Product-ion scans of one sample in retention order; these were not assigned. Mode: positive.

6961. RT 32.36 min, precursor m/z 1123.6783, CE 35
863.3967(3)
994.6392(7)
1037.5680(5)
1065.5684(100)
1095.6110(3)
1105.6132(24)

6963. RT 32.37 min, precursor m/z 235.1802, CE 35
86.0447(100)
87.0869(5)

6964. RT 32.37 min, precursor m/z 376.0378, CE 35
307.9859(100)
308.9478(6)

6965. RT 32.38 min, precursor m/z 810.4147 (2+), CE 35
665.7609(8)
666.5827(7)
679.7786(31)
680.5008(25)
722.7111(12)
728.0357(4)
736.6462(100)
787.7136(10)
788.5232(9)
793.1674(5)
994.3450(4)
1065.3850(7)
1066.4392(5)
1164.4490(18)
1165.4897(8)
1166.5352(4)
1221.4985(6)
1222.5134(4)

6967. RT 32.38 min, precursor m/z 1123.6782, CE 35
863.5100(2)
994.5015(8)
1037.5845(4)
1065.5984(100)
1066.5461(2)
1095.5796(4)
1105.6002(25)

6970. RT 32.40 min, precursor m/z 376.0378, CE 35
307.9082(100)
308.9640(7)

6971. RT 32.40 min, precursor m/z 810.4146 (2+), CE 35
665.8433(14)
666.5588(13)
679.7598(59)
680.5626(43)
722.4308(18)
723.0765(10)
728.1297(7)
736.3397(100)
737.0325(84)
788.1156(27)
793.1094(11)
994.3504(9)
1065.4749(13)
1066.3853(7)
1164.5143(34)
1165.5155(17)
1221.4839(13)
1222.5001(11)

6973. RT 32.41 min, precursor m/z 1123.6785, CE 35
863.3749(3)
994.4785(8)
1037.5599(4)
1065.6110(100)
1066.6143(3)
1095.5698(3)
1105.5942(25)

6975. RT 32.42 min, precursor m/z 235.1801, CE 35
85.9965(100)
87.0372(6)

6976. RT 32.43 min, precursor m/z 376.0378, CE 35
307.9221(100)
308.9743(5)

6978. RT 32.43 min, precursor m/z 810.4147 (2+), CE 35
665.7387(7)
666.5762(8)
680.0052(53)
680.9966(8)
722.3986(8)
723.0726(6)
727.7692(5)
736.5667(100)
737.4077(14)
788.0856(16)
793.6374(6)
994.3247(5)
1065.3979(9)
1066.4563(5)
1164.4840(22)
1165.5465(12)
1221.5823(8)
1222.5327(5)

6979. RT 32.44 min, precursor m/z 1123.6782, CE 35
863.4565(3)
994.5183(7)
1037.5349(4)
1065.5287(100)
1066.6465(3)
1095.5583(4)
1105.5659(24)

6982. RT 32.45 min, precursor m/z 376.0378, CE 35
307.9594(100)
308.9411(6)

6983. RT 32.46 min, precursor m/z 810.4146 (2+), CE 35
666.0452(14)
679.7740(31)
680.5010(26)
722.6197(14)
727.6846(5)
736.5591(100)
737.3923(12)
788.0730(17)
788.9719(4)
793.1233(8)
793.9680(4)
994.4029(5)
1065.4363(9)
1066.5062(5)
1164.5310(20)
1165.5706(11)
1221.5194(7)
1222.5120(5)

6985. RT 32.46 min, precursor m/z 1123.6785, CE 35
863.4731(3)
994.4976(7)
1037.5226(4)
1065.5991(100)
1095.6802(3)
1105.5624(24)

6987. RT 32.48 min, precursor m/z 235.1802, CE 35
86.0317(100)
87.0217(6)

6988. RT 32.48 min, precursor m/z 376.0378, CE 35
307.9149(100)
308.9524(7)

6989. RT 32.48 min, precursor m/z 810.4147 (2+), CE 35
308.1442(3)
666.0423(12)
680.0233(54)
680.9673(7)
722.5117(13)
727.6221(5)
736.5350(100)
737.4785(15)
788.0096(19)
789.0540(3)
793.6321(7)
994.4256(4)
1065.4235(8)
1066.4468(4)
1164.4742(19)
1165.5521(13)
1221.4677(8)
1222.5198(6)

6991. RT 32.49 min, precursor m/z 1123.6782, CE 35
863.3740(3)
994.5747(7)
1037.5693(4)
1065.5764(100)
1066.5715(2)
1095.5386(3)
1105.6053(23)

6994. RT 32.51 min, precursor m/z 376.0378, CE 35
307.9307(100)
308.9026(7)

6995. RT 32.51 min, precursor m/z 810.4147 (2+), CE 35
666.1027(14)
679.8013(28)
680.4933(29)
722.5740(15)
727.6598(4)
736.5546(100)
737.4173(13)
788.0855(15)
792.7941(3)
793.7317(5)
994.3600(5)
1065.3644(8)
1066.4240(5)
1164.4392(17)
1165.4900(12)
1166.5056(3)
1221.4998(9)
1222.5424(5)

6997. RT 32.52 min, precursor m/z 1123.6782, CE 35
863.3792(3)
994.5228(8)
1037.5850(4)
1065.5676(100)
1066.5933(2)
1095.5863(4)
1105.5847(23)

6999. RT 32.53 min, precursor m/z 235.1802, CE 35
85.9991(100)
87.0312(5)

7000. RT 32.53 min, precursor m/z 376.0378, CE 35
307.9094(100)
309.0136(6)

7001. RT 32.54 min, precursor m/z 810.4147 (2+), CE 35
665.8133(12)
666.5757(12)
680.0313(80)
680.8920(10)
722.6963(21)
727.6818(8)
736.3464(100)
737.0572(75)
787.8494(18)
788.6263(11)
793.0974(11)
994.4739(6)
1065.3881(15)
1164.4673(28)
1165.5028(18)
1166.4456(6)
1221.5337(14)
1222.5599(9)

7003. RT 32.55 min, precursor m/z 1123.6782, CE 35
863.4574(3)
994.5476(8)
1037.5914(4)
1065.5898(100)
1095.5780(3)
1105.6260(23)

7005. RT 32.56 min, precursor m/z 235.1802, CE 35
85.9983(100)
87.0243(5)

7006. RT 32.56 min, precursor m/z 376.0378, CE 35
307.9005(100)
308.9101(4)

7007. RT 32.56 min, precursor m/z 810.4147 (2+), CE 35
665.8498(13)
666.5581(12)
679.7598(52)
680.3929(34)
681.0248(9)
722.3575(10)
723.0264(12)
727.6896(9)
736.3410(100)
737.0889(77)
788.0457(27)
793.2680(11)
1065.3831(14)
1066.4705(7)
1164.4269(28)
1165.5070(18)
1221.5728(13)
1222.4954(8)

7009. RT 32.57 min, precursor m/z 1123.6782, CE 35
863.4449(3)
994.4757(7)
1037.5764(4)
1065.5743(100)
1095.6387(3)
1105.5701(24)

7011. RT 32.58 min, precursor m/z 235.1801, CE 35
86.0105(100)
87.1193(5)

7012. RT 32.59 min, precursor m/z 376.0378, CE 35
307.9708(100)
308.9413(5)

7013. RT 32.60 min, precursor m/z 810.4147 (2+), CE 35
665.8847(14)
666.5458(12)
679.8144(44)
680.5162(42)
722.6157(18)
727.8541(7)
736.3975(100)
737.0557(76)
788.1154(28)
789.0720(5)
793.6363(10)
994.3517(7)
1065.4419(13)
1066.4954(5)
1164.5140(30)
1165.5339(16)
1221.4926(14)
1222.5820(9)

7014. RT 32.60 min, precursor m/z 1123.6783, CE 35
863.3906(3)
994.5171(7)
1037.5260(4)
1065.5566(100)
1066.5560(3)
1095.6187(3)
1105.5975(22)

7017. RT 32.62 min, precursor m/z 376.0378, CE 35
307.9386(100)
308.9399(7)

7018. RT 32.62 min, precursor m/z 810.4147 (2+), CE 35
665.8115(16)
666.5737(12)
679.7979(49)
680.4760(40)
722.6037(23)
736.3953(100)
737.0522(87)
787.7825(13)
788.5522(17)
793.1952(10)
794.0758(6)
994.3841(7)
1065.3975(13)
1066.4509(7)
1164.4343(32)
1165.4717(20)
1221.4933(11)
1222.5513(10)

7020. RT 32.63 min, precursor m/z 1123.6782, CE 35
863.4567(3)
994.5300(8)
1037.5706(4)
1065.5854(100)
1095.5604(3)
1105.6023(25)

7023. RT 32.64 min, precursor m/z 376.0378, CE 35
307.9440(100)
309.0411(7)

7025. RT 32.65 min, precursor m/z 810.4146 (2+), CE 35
666.0693(14)
680.0182(51)
680.8992(7)
722.3859(10)
723.1536(6)
727.6428(4)
736.5499(100)
737.4418(14)
788.0927(17)
789.0665(4)
793.7173(5)
994.3477(4)
1065.4397(9)
1066.4082(5)
1164.4686(20)
1165.5415(12)
1221.4590(8)
1222.4503(6)

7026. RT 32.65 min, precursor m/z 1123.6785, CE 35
863.3524(3)
994.5234(6)
1037.5671(4)
1065.6006(100)
1095.6311(3)
1105.6327(24)

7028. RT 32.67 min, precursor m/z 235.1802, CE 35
85.9824(100)
87.0305(5)

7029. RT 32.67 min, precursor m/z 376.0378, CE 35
307.9145(100)
308.9870(6)

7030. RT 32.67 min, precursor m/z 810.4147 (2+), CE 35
666.0988(25)
679.8149(59)
680.4968(51)
722.3755(14)
723.1043(15)
727.6231(9)
736.3094(100)
737.0062(99)
787.8287(19)
788.5742(17)
793.6021(13)
994.3006(8)
1065.4187(17)
1066.4552(9)
1164.4099(34)
1165.5469(22)
1221.4965(17)
1222.4932(11)

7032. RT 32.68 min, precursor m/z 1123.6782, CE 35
863.6555(2)
994.4919(7)
1037.5387(4)
1065.5972(100)
1066.6746(2)
1095.5645(4)
1105.5900(24)

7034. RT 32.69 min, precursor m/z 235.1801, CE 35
86.0134(100)
87.0140(5)

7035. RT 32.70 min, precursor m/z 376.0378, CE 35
307.9287(100)
308.8984(6)

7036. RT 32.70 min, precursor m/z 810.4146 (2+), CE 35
665.7988(13)
666.4614(16)
680.0084(93)
681.0323(18)
722.5854(24)
727.6829(9)
736.2899(94)
737.0302(100)
788.0402(25)
788.9213(6)
793.2261(13)
793.8950(8)
994.3215(8)
1065.4410(13)
1164.5808(31)
1165.5104(18)
1221.4600(15)
1222.5011(11)

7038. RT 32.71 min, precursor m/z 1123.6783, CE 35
863.4277(2)
994.5388(7)
1037.5586(4)
1065.5211(100)
1066.6597(2)
1095.5061(4)
1105.5745(24)

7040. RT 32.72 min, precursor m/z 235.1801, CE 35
86.0099(100)
87.0979(5)

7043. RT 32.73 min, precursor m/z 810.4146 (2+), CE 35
666.1070(22)
680.0132(83)
680.9079(12)
722.5767(19)
728.1382(7)
736.3975(100)
737.0571(84)
787.8190(15)
788.5496(14)
793.0654(9)
793.9211(7)
994.3144(6)
1065.4742(14)
1066.4009(10)
1164.5139(30)
1165.5293(20)
1221.5525(15)
1222.5146(6)

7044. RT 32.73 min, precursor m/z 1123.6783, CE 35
863.6324(3)
898.5001(2)
994.4872(7)
1037.5327(5)
1065.5654(100)
1066.5178(3)
1095.5769(3)
1105.5533(22)

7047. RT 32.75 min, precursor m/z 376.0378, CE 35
307.9612(100)
308.9732(6)

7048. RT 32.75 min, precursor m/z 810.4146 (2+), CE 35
666.0894(20)
680.0146(83)
681.0266(9)
722.6086(20)
727.6740(9)
736.2939(100)
737.0359(87)
788.0297(23)
792.7000(5)
793.3442(8)
994.3760(7)
1065.4304(12)
1066.5200(6)
1164.3990(30)
1165.5068(19)
1166.6415(5)
1221.5011(12)
1222.5178(9)

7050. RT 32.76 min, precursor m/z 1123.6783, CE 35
863.5730(3)
994.5045(8)
1037.6367(4)
1065.5393(100)
1066.7034(3)
1095.5298(3)
1105.5886(25)

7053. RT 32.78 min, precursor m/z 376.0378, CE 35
307.9558(100)
308.9720(7)

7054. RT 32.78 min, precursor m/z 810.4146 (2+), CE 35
665.8011(15)
666.4783(13)
680.0207(99)
680.9461(16)
722.3635(14)
723.0601(13)
727.6679(10)
736.2897(100)
736.9000(76)
737.5167(20)
787.8295(19)
788.5539(16)
793.5521(11)
1065.3999(16)
1164.4529(31)
1165.4829(22)
1221.4342(15)
1222.4675(11)

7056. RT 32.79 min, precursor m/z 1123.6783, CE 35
863.4199(3)
898.5094(2)
994.4978(8)
1037.5726(5)
1065.5342(100)
1066.6010(2)
1095.5675(4)
1105.5647(24)

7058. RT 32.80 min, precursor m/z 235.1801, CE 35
86.0688(100)
87.0674(5)

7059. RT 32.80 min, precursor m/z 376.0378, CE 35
307.9573(100)
308.9536(6)

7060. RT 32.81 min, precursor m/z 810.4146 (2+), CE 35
666.0643(21)
679.8138(53)
680.4783(48)
722.6298(20)
728.1313(8)
736.3849(100)
737.0571(73)
787.7815(13)
788.5236(17)
793.2330(11)
994.3677(6)
1065.4301(12)
1066.4161(6)
1164.5330(32)
1165.5166(16)
1166.5603(5)
1221.4977(12)
1222.5924(9)

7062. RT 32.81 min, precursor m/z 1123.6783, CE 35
863.4403(3)
994.5543(8)
1037.5476(4)
1065.6023(100)
1095.6364(3)
1105.5632(25)

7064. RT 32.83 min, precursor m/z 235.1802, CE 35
86.0256(100)
87.0904(5)

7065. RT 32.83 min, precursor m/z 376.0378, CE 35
307.9651(100)
308.9121(6)

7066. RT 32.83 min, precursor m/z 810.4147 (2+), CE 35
666.0786(15)
679.7369(32)
680.5042(31)
722.5844(14)
727.6987(4)
736.5670(100)
737.4109(14)
787.8034(10)
788.6188(9)
793.0720(8)
793.9834(4)
994.3553(5)
1065.4792(9)
1066.4563(4)
1164.4615(21)
1165.5066(11)
1221.5305(8)
1222.4678(5)

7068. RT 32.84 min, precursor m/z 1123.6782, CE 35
863.4875(2)
994.4609(7)
1037.5275(4)
1065.5642(100)
1066.5300(3)
1095.5679(4)
1105.6152(23)

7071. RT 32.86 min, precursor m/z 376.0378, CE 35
307.9392(100)
308.9813(7)

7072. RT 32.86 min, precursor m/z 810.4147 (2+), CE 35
665.7884(10)
666.5427(12)
679.7857(50)
680.5272(43)
722.7523(21)
728.2070(8)
736.3582(100)
737.0206(69)
788.0566(25)
788.9620(5)
793.5399(11)
994.3875(6)
1065.4308(11)
1066.4271(9)
1164.4146(30)
1165.5033(18)
1221.5338(13)
1222.4844(9)

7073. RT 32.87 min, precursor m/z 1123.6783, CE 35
863.5214(2)
994.6096(7)
1037.5762(4)
1065.5278(100)
1066.5571(2)
1095.6949(3)
1105.5452(23)

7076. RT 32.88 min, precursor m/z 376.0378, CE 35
308.0098(100)
309.0012(6)

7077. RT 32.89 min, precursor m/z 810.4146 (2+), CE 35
666.0665(13)
679.8668(28)
680.5594(22)
722.6747(13)
727.7410(5)
735.9993(3)
736.6926(100)
788.0436(14)
793.0679(6)
794.0020(3)
994.4542(5)
1065.4811(7)
1066.4175(4)
1164.3689(20)
1165.4651(11)
1166.5217(3)
1221.5703(8)
1222.5051(4)

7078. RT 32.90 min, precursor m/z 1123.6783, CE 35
863.4666(2)
994.5508(8)
1037.6182(4)
1065.5684(100)
1095.5382(3)
1105.5421(24)

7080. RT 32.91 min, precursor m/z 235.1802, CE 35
86.0269(100)
87.1024(5)

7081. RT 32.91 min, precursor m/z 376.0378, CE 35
307.9463(100)
308.9529(5)

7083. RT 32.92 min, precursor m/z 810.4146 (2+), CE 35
666.0977(23)
680.0158(84)
681.0226(17)
722.5157(19)
727.7836(7)
736.3747(100)
737.0532(78)
787.7612(15)
788.5822(13)
793.1053(12)
994.3839(6)
1065.4917(14)
1066.4087(7)
1164.4854(33)
1165.5195(13)
1166.4905(6)
1221.4253(12)
1222.5325(9)

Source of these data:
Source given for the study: Cucurbita maxima
Mass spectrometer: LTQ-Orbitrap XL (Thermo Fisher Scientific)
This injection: organism: Cucurbita maxima; tissue: fruit; isolate: KDRI2022_SE67_CM0001
Title: LC-MS analysis of boiled squash
